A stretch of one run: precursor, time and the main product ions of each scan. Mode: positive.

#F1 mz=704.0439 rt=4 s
# dominant (>50%)
644.0107
# minor (<15%)
602.0214; 603.0188; 645.0133

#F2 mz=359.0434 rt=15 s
# dominant (>50%)
269.0479; 359.0427
# intermediate (15-50%)
132.0026; 199.9908; 204.0243; 255.0326; 257.0490; 301.0376
# minor (<15%)
126.9745; 134.0183; 138.0516; 146.0186; 160.0342; 175.0449; 178.0091; 189.0607; 226.0051; 228.0236; 243.0322; 270.0509; 271.0615; 283.0290; 287.0590; 302.0400; 315.0545

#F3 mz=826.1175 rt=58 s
# dominant (>50%)
622.0292
# intermediate (15-50%)
188.0707; 205.0979; 623.0330
# minor (<15%)
189.0738

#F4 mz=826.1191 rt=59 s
# dominant (>50%)
622.0289
# intermediate (15-50%)
188.0702; 623.0331
# minor (<15%)
189.0745; 205.0966

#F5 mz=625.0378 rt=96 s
# dominant (>50%)
622.0289
# intermediate (15-50%)
623.0319
# minor (<15%)
477.9904; 540.0057; 558.0170

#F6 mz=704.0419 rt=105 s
# dominant (>50%)
644.0088
# minor (<15%)
602.0265; 645.0145; 657.9776

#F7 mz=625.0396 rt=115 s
# dominant (>50%)
622.0283
# intermediate (15-50%)
623.0316
# minor (<15%)
477.9890; 540.0057; 558.0163

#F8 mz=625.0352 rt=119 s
# dominant (>50%)
622.0289
# intermediate (15-50%)
623.0320
# minor (<15%)
477.9884; 540.0060; 558.0162

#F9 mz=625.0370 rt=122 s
# dominant (>50%)
622.0286
# intermediate (15-50%)
623.0311
# minor (<15%)
477.9890; 540.0060; 558.0158

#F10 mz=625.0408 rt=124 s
# dominant (>50%)
622.0291
# intermediate (15-50%)
623.0317
# minor (<15%)
477.9900; 540.0063; 558.0176

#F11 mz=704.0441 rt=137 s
# dominant (>50%)
644.0095
# intermediate (15-50%)
602.0240
# minor (<15%)
512.8582; 645.0094

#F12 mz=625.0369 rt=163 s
# dominant (>50%)
622.0286
# intermediate (15-50%)
623.0317
# minor (<15%)
477.9887; 540.0056; 558.0175

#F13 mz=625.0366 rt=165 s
# dominant (>50%)
622.0287
# intermediate (15-50%)
623.0314
# minor (<15%)
477.9890; 540.0052; 558.0161

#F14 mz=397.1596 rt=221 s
# dominant (>50%)
397.1604
# minor (<15%)
232.1721; 361.1819

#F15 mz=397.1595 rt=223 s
# dominant (>50%)
397.1601
# minor (<15%)
234.1537; 252.9393; 361.1793; 362.1893

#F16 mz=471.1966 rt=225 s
# dominant (>50%)
471.1965
# minor (<15%)
108.0444; 113.0186; 156.0782; 239.0394; 259.1111; 311.0802; 435.2218; 436.2234

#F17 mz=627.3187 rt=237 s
# dominant (>50%)
624.0328; 627.3210
# intermediate (15-50%)
625.0305
# minor (<15%)
246.9202; 269.9425; 415.9729; 478.0038; 478.9968; 479.9911; 541.0157; 542.0166; 543.0187; 622.0107; 623.0287

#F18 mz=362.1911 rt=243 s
# dominant (>50%)
362.1913
# intermediate (15-50%)
89.0611; 218.1561; 233.0665

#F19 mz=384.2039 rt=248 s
# dominant (>50%)
205.1301
# intermediate (15-50%)
178.1217
# minor (<15%)
183.1478; 196.1294; 206.1316; 384.2083

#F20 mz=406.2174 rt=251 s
# dominant (>50%)
406.2171
# intermediate (15-50%)
246.1829
# minor (<15%)
89.0564; 133.0844; 223.0956; 224.1232; 321.1131

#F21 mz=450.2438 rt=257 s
# dominant (>50%)
450.2415
# minor (<15%)
89.0597; 144.0742; 304.1918; 425.2243; 447.2370; 447.7474

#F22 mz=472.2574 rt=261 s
# dominant (>50%)
472.2566
# minor (<15%)
133.0859; 142.9372; 251.0835; 469.2569; 469.7553

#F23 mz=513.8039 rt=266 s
# dominant (>50%)
89.0592; 511.3092
# intermediate (15-50%)
133.0847

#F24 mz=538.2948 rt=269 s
# dominant (>50%)
538.2969
# minor (<15%)
201.0649; 522.2964; 535.2773; 536.3004

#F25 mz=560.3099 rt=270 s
# dominant (>50%)
560.3093
# minor (<15%)
133.0846; 149.1332; 177.1103; 199.0193; 217.0314; 329.2094; 347.2250; 387.2144; 388.2206; 405.2231; 557.3008; 557.8087; 558.3060

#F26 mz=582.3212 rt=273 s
# dominant (>50%)
582.3232
# minor (<15%)
89.0599; 558.0222; 579.3092; 579.8087; 580.3116

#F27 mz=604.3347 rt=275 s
# dominant (>50%)
604.3374
# minor (<15%)
133.0849; 601.8250

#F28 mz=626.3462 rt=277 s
# dominant (>50%)
623.0319
# intermediate (15-50%)
624.0348
# minor (<15%)
478.9900; 541.0092; 542.0072; 622.0303; 626.3485

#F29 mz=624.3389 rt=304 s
# dominant (>50%)
622.0282
# minor (<15%)
477.9892; 540.0054; 558.0170

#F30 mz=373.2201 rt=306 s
# dominant (>50%)
373.2196
# minor (<15%)
117.0703; 145.1004; 147.1161; 161.1306; 215.1795; 255.2095

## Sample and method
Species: Homo sapiens
MS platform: maXis
Preparation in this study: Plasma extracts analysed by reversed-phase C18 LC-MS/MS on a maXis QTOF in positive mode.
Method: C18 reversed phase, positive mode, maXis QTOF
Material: blood plasma
Study: ONR - Human-Plasma - QTOF
Accession: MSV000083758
